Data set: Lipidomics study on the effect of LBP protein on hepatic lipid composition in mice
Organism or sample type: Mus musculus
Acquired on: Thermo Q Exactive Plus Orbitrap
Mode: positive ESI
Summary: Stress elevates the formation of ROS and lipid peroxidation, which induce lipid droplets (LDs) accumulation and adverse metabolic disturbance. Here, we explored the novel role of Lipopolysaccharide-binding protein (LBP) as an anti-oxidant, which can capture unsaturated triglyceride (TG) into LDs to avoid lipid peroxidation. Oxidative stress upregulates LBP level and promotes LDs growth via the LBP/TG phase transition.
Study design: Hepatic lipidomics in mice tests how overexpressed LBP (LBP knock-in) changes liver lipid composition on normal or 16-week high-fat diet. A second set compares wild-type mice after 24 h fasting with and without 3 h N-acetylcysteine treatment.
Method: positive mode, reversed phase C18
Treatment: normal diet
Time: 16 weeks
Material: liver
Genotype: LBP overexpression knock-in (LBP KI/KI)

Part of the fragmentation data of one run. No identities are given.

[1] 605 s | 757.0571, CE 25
{"peaks": [[81.0708, 16], [83.0864, 16], [84.0592, 24], [85.1021, 16], [86.0974, 242], [95.0864, 27], [109.1020, 19], [146.9824, 1000], [239.2378, 35], [441.2394, 64], [478.3319, 22], [551.5055, 393], [573.4872, 704], [697.4806, 606]]}

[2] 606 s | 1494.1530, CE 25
{"peaks": [[86.0974, 44], [104.1078, 13], [125.0007, 13], [146.9824, 18], [184.0741, 1000], [198.0896, 24], [734.5726, 122], [760.5877, 126], [782.5704, 13], [1494.1542, 58]]}

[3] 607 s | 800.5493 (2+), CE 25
{"peaks": [[86.0974, 145], [146.9825, 40], [162.9565, 199], [164.9544, 136], [184.0743, 1000], [185.0776, 212], [186.0786, 71], [301.5524, 35], [740.4783, 49], [741.4743, 525], [782.5715, 35], [800.5445, 538], [818.5294, 42], [844.5412, 39]]}

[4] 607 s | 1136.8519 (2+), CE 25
{"peaks": [[86.0974, 205], [146.9824, 431], [551.5043, 89], [573.4890, 314], [577.5224, 81], [599.5040, 218], [697.4800, 406], [698.4821, 86], [723.4974, 213], [756.5549, 1000], [757.5561, 212], [782.5692, 628], [783.5766, 190], [1183.7788, 73]]}

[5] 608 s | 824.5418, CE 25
{"peaks": [[84.0596, 33], [86.0974, 162], [146.9824, 310], [162.9572, 23], [184.0742, 1000], [185.0779, 42], [478.3319, 58], [504.3468, 48], [551.5048, 241], [573.4872, 297], [641.4424, 21], [697.4808, 338], [756.5546, 743], [765.4798, 39]]}

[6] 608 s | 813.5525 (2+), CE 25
{"peaks": [[86.0973, 166], [146.9823, 337], [184.0741, 1000], [185.0779, 250], [478.3321, 248], [504.3478, 219], [577.5197, 292], [588.2999, 192], [599.5052, 461], [628.5402, 473], [723.4968, 458], [782.5691, 750], [798.5364, 326], [844.5410, 999]]}

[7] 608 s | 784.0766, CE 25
{"peaks": [[86.0973, 253], [87.1006, 30], [95.0863, 26], [146.9822, 1000], [147.9857, 52], [184.0740, 85], [467.2551, 24], [468.2582, 26], [577.5211, 56], [578.5240, 317], [599.5028, 141], [600.5057, 779], [723.4964, 62], [724.4989, 548]]}

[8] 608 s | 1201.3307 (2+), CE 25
{"peaks": [[86.0974, 225], [146.9824, 370], [184.0739, 161], [478.3315, 157], [504.3470, 341], [577.5215, 226], [599.5042, 489], [723.4963, 456], [782.5702, 1000], [783.5739, 197], [860.5135, 134], [1201.3403, 159], [1619.0847, 109], [1620.0905, 241]]}

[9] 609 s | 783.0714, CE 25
{"peaks": [[81.0708, 19], [86.0973, 276], [86.9496, 25], [95.0864, 27], [109.1020, 19], [146.9823, 1000], [184.0741, 90], [265.2534, 22], [467.2551, 56], [577.5211, 392], [599.5030, 958], [600.5057, 29], [723.4958, 654], [724.4990, 20]]}

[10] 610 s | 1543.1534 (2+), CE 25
{"peaks": [[86.0973, 116], [86.9495, 34], [146.9823, 228], [184.0741, 21], [198.0897, 43], [577.5212, 88], [599.5030, 354], [600.5065, 67], [723.4959, 407], [724.4993, 78], [774.6042, 33], [782.5692, 1000], [783.5729, 211], [1543.1476, 68]]}

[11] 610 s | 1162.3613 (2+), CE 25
{"peaks": [[86.0974, 107], [86.9494, 33], [146.9824, 266], [198.0899, 21], [577.5214, 117], [578.5250, 21], [599.5035, 394], [600.5070, 69], [723.4965, 425], [724.5001, 80], [782.5696, 1000], [783.5737, 208], [1542.1539, 50], [1543.1481, 32]]}

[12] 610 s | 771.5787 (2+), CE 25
{"peaks": [[86.0973, 104], [146.9823, 141], [184.0740, 1000], [478.3305, 78], [504.3464, 218], [577.5217, 80], [599.5027, 176], [600.5048, 39], [723.4960, 153], [724.4985, 40], [760.5879, 141], [761.5906, 46], [782.5685, 318], [783.5704, 91]]}

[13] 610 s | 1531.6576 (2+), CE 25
{"peaks": [[86.0973, 324], [184.0741, 883], [198.0896, 595], [478.3306, 369], [504.3463, 1000], [577.5211, 208], [723.4962, 170], [760.5878, 270], [774.6028, 178], [782.5667, 667], [1023.2435, 164], [1151.3672, 538], [1151.8575, 394], [1531.6414, 574]]}

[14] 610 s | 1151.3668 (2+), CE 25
{"peaks": [[86.0973, 107], [146.9823, 136], [184.0740, 1000], [478.3314, 68], [504.3458, 163], [577.5210, 73], [599.5036, 195], [723.4964, 213], [724.4998, 39], [760.5877, 259], [761.5900, 56], [782.5688, 503], [783.5720, 114], [1151.3721, 80]]}

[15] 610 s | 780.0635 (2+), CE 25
{"peaks": [[86.0972, 206], [478.3306, 768], [479.3337, 125], [504.3464, 1000], [505.3495, 177], [577.5216, 350], [651.4401, 254], [651.9446, 155], [780.0627, 468], [798.5349, 333], [922.5308, 135], [1054.7747, 205], [1055.7778, 112], [1080.7908, 141]]}

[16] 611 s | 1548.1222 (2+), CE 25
{"peaks": [[86.0973, 81], [184.0741, 1000], [185.0775, 60], [198.0898, 96], [478.3311, 50], [504.3466, 122], [760.5879, 106], [761.5911, 79], [782.5695, 38], [786.6023, 65], [787.6080, 72], [1167.3464, 85], [1167.8370, 98], [1548.1311, 78]]}

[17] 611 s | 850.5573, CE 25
{"peaks": [[86.0974, 149], [86.9496, 34], [146.9825, 366], [162.9564, 33], [184.0742, 86], [467.2560, 21], [478.3334, 26], [504.3473, 59], [577.5210, 197], [599.5039, 482], [723.4969, 481], [782.5705, 1000], [791.4886, 68], [850.5626, 34]]}

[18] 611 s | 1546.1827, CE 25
{"peaks": [[86.0974, 64], [146.9825, 54], [184.0743, 1000], [198.0900, 37], [600.5078, 35], [724.5018, 25], [725.5042, 25], [760.5887, 119], [782.5696, 30], [783.5743, 56], [784.5771, 65], [785.5802, 32], [786.6033, 111], [1546.1815, 50]]}

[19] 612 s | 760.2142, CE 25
{"peaks": [[84.5247, 20], [86.0971, 51], [110.4176, 21], [184.0742, 1000], [211.6994, 23], [301.5277, 48], [301.5606, 44], [593.1479, 28]]}

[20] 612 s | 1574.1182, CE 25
{"peaks": [[86.0974, 73], [146.9824, 51], [184.0741, 1000], [185.0774, 162], [186.0784, 54], [198.0898, 35], [504.3470, 26], [599.5037, 65], [723.4964, 60], [761.5916, 48], [762.5944, 43], [782.5700, 136], [811.6066, 44], [812.6104, 44]]}

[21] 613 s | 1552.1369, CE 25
{"peaks": [[86.0974, 30], [125.0005, 17], [184.0741, 1000], [185.0773, 26], [760.5878, 207], [761.5915, 62]]}

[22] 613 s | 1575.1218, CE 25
{"peaks": [[86.0974, 149], [146.9825, 307], [184.0742, 1000], [185.0777, 186], [186.0786, 90], [577.5217, 122], [599.5038, 381], [600.5072, 73], [723.4968, 351], [724.5000, 83], [762.5945, 40], [782.5703, 788], [783.5738, 202], [812.6096, 42]]}

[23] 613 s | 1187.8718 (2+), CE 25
{"peaks": [[86.0974, 189], [146.9825, 390], [184.0748, 55], [577.5209, 131], [599.5031, 440], [600.5057, 94], [649.5203, 338], [723.4966, 456], [724.4997, 83], [773.5139, 220], [782.5700, 1000], [783.5721, 237], [832.5862, 494], [833.5913, 111]]}

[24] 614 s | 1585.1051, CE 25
{"peaks": [[81.0709, 21], [86.0973, 24], [91.0552, 19], [95.0864, 22], [146.9824, 25], [184.0743, 102], [341.3065, 27], [354.2810, 15], [599.5040, 17], [651.5376, 1000], [652.5414, 188], [782.5707, 23], [783.5751, 15], [792.5558, 23]]}

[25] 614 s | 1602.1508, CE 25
{"peaks": [[86.0974, 36], [125.0005, 14], [146.9824, 21], [184.0741, 1000], [625.5187, 11], [808.5870, 17], [809.5911, 18], [810.6038, 277]]}

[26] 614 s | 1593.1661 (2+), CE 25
{"peaks": [[86.0973, 226], [146.9824, 314], [184.0741, 219], [599.5036, 342], [649.5193, 527], [650.5226, 116], [723.4966, 386], [773.5124, 426], [774.4999, 95], [782.5698, 1000], [783.5736, 244], [832.5857, 936], [833.5891, 258], [1593.1670, 154]]}

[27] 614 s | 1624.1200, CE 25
{"peaks": [[86.0973, 86], [146.9824, 45], [184.0741, 1000], [185.0774, 151], [186.0784, 51], [198.0898, 34], [526.3304, 24], [649.5193, 171], [773.5122, 105], [810.6041, 43], [811.6074, 92], [812.6101, 86], [813.6125, 37], [832.5857, 213]]}

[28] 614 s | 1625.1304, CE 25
{"peaks": [[86.0973, 211], [146.9824, 246], [184.0741, 803], [185.0776, 128], [186.0786, 54], [627.5375, 73], [649.5190, 899], [650.5228, 177], [773.5120, 537], [774.5155, 119], [811.6067, 51], [812.6097, 54], [832.5856, 1000], [833.5894, 249]]}

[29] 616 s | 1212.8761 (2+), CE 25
{"peaks": [[86.0974, 215], [146.9825, 337], [184.0745, 80], [577.5156, 69], [599.5026, 238], [649.5194, 714], [650.5233, 137], [723.4967, 247], [773.5125, 523], [774.5108, 96], [782.5699, 561], [783.5746, 130], [832.5863, 1000], [833.5899, 245]]}

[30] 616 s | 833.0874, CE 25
{"peaks": [[85.9433, 15], [86.0974, 166], [146.9824, 317], [341.3062, 61], [469.2709, 13], [489.2393, 34], [627.5376, 88], [649.5189, 1000], [650.5219, 18], [773.5119, 449]]}
